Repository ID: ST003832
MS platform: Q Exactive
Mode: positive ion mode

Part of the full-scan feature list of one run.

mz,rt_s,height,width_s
150.113,211,1.6e5,20
231.097,211,1.3e5,29
461.358,211,1.2e5,87
131.034,211,8.3e4,18
271.092,217,1.0e5,52
686.191,218,8.0e4,27
425.129,218,6.0e4,25
815.695,218,4.5e4,17
150.076,220,1.7e5,44
180.022,220,1.4e5,17
488.178,220,9.9e4,18
442.099,220,8.0e4,24
123.100,220,6.3e4,42
75.055,220,5.2e4,36
496.146,220,4.9e4,9
366.119,221,2.3e5,40
72.044,221,2.2e5,15
337.128,221,2.0e5,15
343.113,221,2.0e5,42
256.263,221,1.7e5,41
350.088,221,9.7e4,39
465.152,221,9.5e4,21
394.114,221,9.3e4,31
126.055,221,9.3e4,49
278.087,221,8.1e4,39
646.180,221,7.4e4,14
231.124,221,6.6e4,23
256.175,221,6.2e4,27
155.107,221,5.8e4,11
415.211,221,5.0e4,14
183.094,221,4.6e4,16
169.134,221,4.5e4,9
238.092,221,4.5e4,18
516.173,223,8.5e4,14
365.123,223,5.9e4,14
180.093,224,4.4e5,25
343.063,224,1.2e5,63
249.071,224,8.6e4,25
284.294,224,6.7e4,17
129.102,224,5.7e4,14
180.073,226,9.5e4,40
508.076,226,6.0e4,18
101.060,226,5.6e4,10
632.183,227,1.9e5,31
218.066,227,1.3e5,24
88.039,227,9.9e4,51
158.190,227,7.7e4,23
152.057,229,2.6e5,21
72.044,229,2.4e5,6
181.084,229,2.3e5,42
200.092,229,1.1e5,19
664.210,229,7.7e4,27
74.060,229,7.6e4,33
672.176,229,6.8e4,18
99.055,229,6.2e4,36
842.660,229,5.3e4,12
157.150,229,4.6e4,10
356.135,230,2.2e5,15
284.060,230,2.1e5,34
515.079,230,2.0e5,89
368.135,230,8.5e4,16
213.087,230,7.9e4,33
355.139,230,7.0e4,7
302.070,230,5.9e4,13
371.315,230,5.1e4,36
419.097,230,4.6e4,12
139.087,232,1.8e5,24
420.094,232,1.5e5,54
544.168,232,6.7e4,27
495.102,232,5.3e4,9
283.064,232,5.2e4,19
246.170,232,5.0e4,7
158.094,233,9.2e4,16
409.052,233,6.9e4,16
164.067,233,6.8e4,45
180.080,235,3.7e5,24
180.023,235,2.0e5,28
180.076,235,1.5e5,49
136.056,235,1.5e5,7
248.076,235,1.1e5,31
157.091,235,9.5e4,19
172.061,235,5.3e4,24
72.044,236,2.9e5,22
336.109,236,1.9e5,69
460.074,236,1.4e5,52
180.100,236,1.1e5,40
172.153,236,1.0e5,163
403.044,236,9.1e4,25
314.091,236,5.5e4,16
514.138,236,5.2e4,13
137.059,238,4.4e5,22
509.071,238,1.9e5,40
206.083,238,1.4e5,40
215.103,238,1.3e5,40
139.050,238,1.2e5,86
180.066,238,9.3e4,39
473.264,238,7.5e4,31
193.143,238,7.2e4,27
128.071,238,6.4e4,58
531.053,238,6.4e4,30
180.102,238,6.3e4,33
486.089,238,6.2e4,9
767.539,238,6.2e4,16
217.107,238,5.7e4,13
572.162,238,5.2e4,13
228.232,238,4.7e4,18
492.100,239,3.0e5,43
386.074,239,2.1e5,48
650.194,239,1.8e5,34
220.082,239,1.7e5,33
504.173,239,1.5e5,30
481.194,239,1.4e5,33
287.087,239,8.4e4,22
84.044,239,8.0e4,60
590.173,239,7.9e4,25
114.055,239,6.1e4,12
496.339,239,6.0e4,18
400.243,241,7.4e4,54
119.035,241,6.9e4,10
494.100,242,2.2e5,48
136.069,242,8.3e4,10
587.221,244,3.4e5,39
571.084,244,1.6e5,40
586.225,244,1.1e5,34
477.044,244,9.4e4,43
462.074,244,8.9e4,48
101.071,244,8.3e4,55
370.134,244,6.8e4,12
542.153,244,6.3e4,27
506.117,244,5.4e4,15
180.097,245,3.1e5,28
233.046,245,1.1e5,45
167.045,245,1.1e5,18
242.100,245,9.1e4,22
588.158,245,8.3e4,15
439.108,247,3.1e5,60
290.123,247,1.3e5,48
497.142,247,1.0e5,31
262.092,247,8.3e4,58
203.103,247,7.6e4,37
378.156,247,7.4e4,10
290.095,247,6.9e4,9
338.107,247,6.5e4,12
490.146,248,3.5e5,45
203.055,248,2.6e5,60
618.167,248,1.3e5,31
403.065,248,1.3e5,55
388.073,248,1.2e5,37
137.035,248,9.8e4,22
520.188,248,6.4e4,12
461.070,250,4.4e5,58
196.083,250,3.7e5,28
458.119,250,2.0e5,45
281.099,250,1.6e5,33
530.078,250,1.3e5,24
632.147,250,9.1e4,19
187.041,250,8.6e4,55
721.592,250,6.2e4,12
257.077,251,4.9e5,22
263.084,251,4.6e5,19
173.092,251,2.1e5,21
569.210,251,1.8e5,39
600.157,251,1.5e5,63
700.154,251,1.1e5,18
158.190,251,1.0e5,25
307.113,251,9.7e4,36
586.142,251,8.3e4,19
214.071,251,7.7e4,42
321.081,251,7.3e4,15
310.093,251,7.2e4,19
502.084,251,6.7e4,15
705.109,251,6.2e4,6
486.126,253,3.5e5,28
454.100,253,3.1e5,33
399.113,253,3.1e5,43
431.060,253,2.6e5,24
412.088,253,1.7e5,28
189.039,253,1.5e5,80
87.399,253,1.5e5,22
424.110,253,1.5e5,15
202.107,253,1.4e5,54
218.139,253,1.3e5,25
781.555,253,1.2e5,49
191.066,253,9.1e4,18
791.624,253,8.9e4,21
718.164,253,8.5e4,16
137.046,253,8.4e4,16
421.077,253,7.6e4,37
280.102,253,7.5e4,63
725.530,253,7.3e4,19
430.064,253,6.8e4,15
425.108,254,4.3e5,24
790.560,254,2.0e5,49
330.118,254,1.6e5,31
830.568,254,1.6e5,46
261.000,254,1.6e5,51
396.094,254,9.6e4,13
491.081,254,9.2e4,13
447.034,254,8.6e4,10
757.555,254,8.4e4,42
451.124,254,7.3e4,40
344.045,256,3.6e5,45
311.037,256,2.9e5,37
835.603,256,2.1e5,43
485.129,256,8.6e4,19
227.102,256,7.6e4,72
160.097,256,7.4e4,10
301.103,256,7.0e4,34
347.077,257,1.7e5,74
837.618,257,1.7e5,43
440.084,257,1.7e5,46
807.571,257,1.6e5,43
155.045,257,1.2e5,39
422.022,257,1.0e5,27
568.131,257,9.0e4,19
313.175,257,7.6e4,81
218.102,257,5.8e4,10
261.108,258,4.7e5,27
772.583,258,2.8e5,37
774.598,258,2.5e5,51
833.588,258,1.8e5,46
780.552,258,1.6e5,45
701.556,258,1.4e5,45
84.620,258,1.2e5,52
574.068,258,1.2e5,34
816.643,258,1.2e5,54
794.567,258,1.1e5,42
856.582,258,1.1e5,39
792.589,258,9.0e4,39
811.668,258,6.6e4,19
748.577,258,6.2e4,10
794.604,260,3.7e5,54
84.508,260,2.5e5,54
467.132,260,2.0e5,21
87.399,260,1.7e5,31
508.194,260,1.4e5,27
453.103,260,1.2e5,22
800.614,260,1.2e5,55
266.067,260,1.0e5,45
791.561,260,8.7e4,54
396.113,260,8.6e4,108
692.557,260,8.2e4,43
836.614,261,3.6e5,45
806.568,261,3.3e5,40
704.523,261,2.2e5,28
491.024,261,2.2e5,34
394.289,261,2.1e5,51
707.540,261,1.9e5,48
556.131,261,1.7e5,24
766.535,261,1.6e5,43
766.572,261,1.5e5,37
166.078,261,1.3e5,13
81.394,261,1.2e5,46
193.083,261,1.1e5,16
862.625,261,1.0e5,40
842.660,261,9.9e4,25
658.144,261,9.4e4,40
799.637,261,8.5e4,51
84.284,261,7.5e4,37
792.554,261,7.0e4,27
90.066,261,6.6e4,22
241.154,263,4.0e5,27
347.108,263,3.3e5,30
574.157,263,3.0e5,22
604.168,263,2.5e5,21
472.097,263,2.3e5,27
838.629,263,2.1e5,45
529.170,263,2.0e5,13
731.541,263,1.5e5,48
382.079,263,1.3e5,19
617.186,263,1.0e5,33
831.572,263,1.0e5,39
343.048,263,1.0e5,30
168.091,263,9.4e4,22
663.099,263,9.0e4,33
309.227,263,7.5e4,155
820.620,263,7.5e4,34
646.221,264,4.8e5,21
205.034,264,4.6e5,36
834.600,264,3.6e5,46
832.584,264,3.4e5,40
455.136,264,2.5e5,28
474.053,264,1.9e5,37
539.198,264,1.3e5,24
388.123,264,1.3e5,27
635.197,264,1.2e5,19
745.556,264,1.2e5,48
645.221,264,1.1e5,15
854.567,264,1.1e5,34
858.597,264,1.1e5,37
425.093,264,1.0e5,39
584.184,266,3.8e5,22
636.193,266,3.8e5,19
368.099,266,3.3e5,31
530.168,266,3.0e5,19
243.183,266,2.7e5,16
815.634,266,2.3e5,51
207.113,266,2.1e5,24
215.139,266,2.0e5,39
175.117,266,1.7e5,25
586.159,266,1.5e5,19
176.175,266,1.3e5,22
644.205,266,1.3e5,16
512.125,266,1.2e5,21
129.109,266,1.1e5,16
278.087,266,1.1e5,54
522.356,266,1.0e5,18
166.143,266,1.0e5,25
629.214,266,9.0e4,12
87.511,266,8.5e4,45
207.124,266,8.4e4,16
627.176,267,3.4e5,19
614.194,267,2.8e5,24
617.149,267,2.4e5,19
450.141,267,2.0e5,36
756.552,267,1.8e5,42
174.107,267,1.7e5,25
463.158,267,1.7e5,18
423.092,267,1.5e5,39
596.184,267,1.4e5,22
600.216,267,1.4e5,19
176.103,267,1.3e5,30
171.103,267,1.3e5,21
627.213,267,1.3e5,22
377.087,267,1.2e5,31
229.154,267,1.2e5,57
625.247,267,1.1e5,21
811.300,267,1.0e5,12
590.189,267,9.9e4,19
573.161,267,9.3e4,13
129.143,267,6.0e4,10
400.243,267,5.9e4,10
111.081,269,4.1e5,21
411.113,269,3.9e5,63
706.537,269,3.7e5,49
540.195,269,3.4e5,19
730.537,269,3.1e5,54
618.184,269,2.9e5,28
261.071,269,2.2e5,43
103.054,269,2.2e5,21
199.116,269,2.0e5,25
763.595,269,1.7e5,52
524.371,269,1.5e5,40
775.602,269,1.4e5,40
556.189,269,1.4e5,24
583.188,269,1.3e5,24
567.192,269,1.3e5,30
546.163,269,1.2e5,24
227.085,269,1.1e5,42
306.081,269,1.0e5,36
295.118,269,8.9e4,24
497.032,269,8.6e4,28
860.613,269,8.2e4,43
780.587,269,6.5e4,19
628.210,270,4.2e5,31
296.114,270,3.8e5,27
217.140,270,3.4e5,27
140.079,270,2.8e5,27
158.090,270,2.8e5,25
131.049,270,2.4e5,24
510.212,270,2.1e5,25
190.086,270,1.8e5,16
149.060,270,1.6e5,27
197.092,270,1.4e5,61
152.108,270,1.3e5,28
384.772,270,1.3e5,39
187.180,270,1.1e5,27
228.123,270,9.6e4,147
771.607,270,9.3e4,24
420.201,270,9.1e4,21
815.695,270,8.8e4,42
301.103,270,8.2e4,15
147.055,270,6.7e4,25
400.114,270,6.2e4,18
568.189,272,4.2e5,31
585.203,272,3.6e5,64
160.043,272,3.3e5,48
118.065,272,2.2e5,21
178.118,272,1.9e5,25
465.165,272,1.8e5,25
393.158,272,1.4e5,39
600.121,272,1.3e5,40
660.236,272,1.3e5,33
496.340,272,1.3e5,42
650.210,272,1.1e5,27
354.103,272,1.1e5,39
91.054,272,1.0e5,30
630.188,272,1.0e5,19
350.088,272,9.3e4,42
114.091,272,8.4e4,106
114.073,272,7.4e4,13
325.129,273,1.2e5,25
176.124,273,1.1e5,25
536.165,273,1.1e5,122
796.582,273,8.7e4,42
184.097,273,6.6e4,18
176.106,275,3.1e5,27
558.165,275,2.5e5,24
575.177,275,2.3e5,28
500.185,275,1.4e5,25
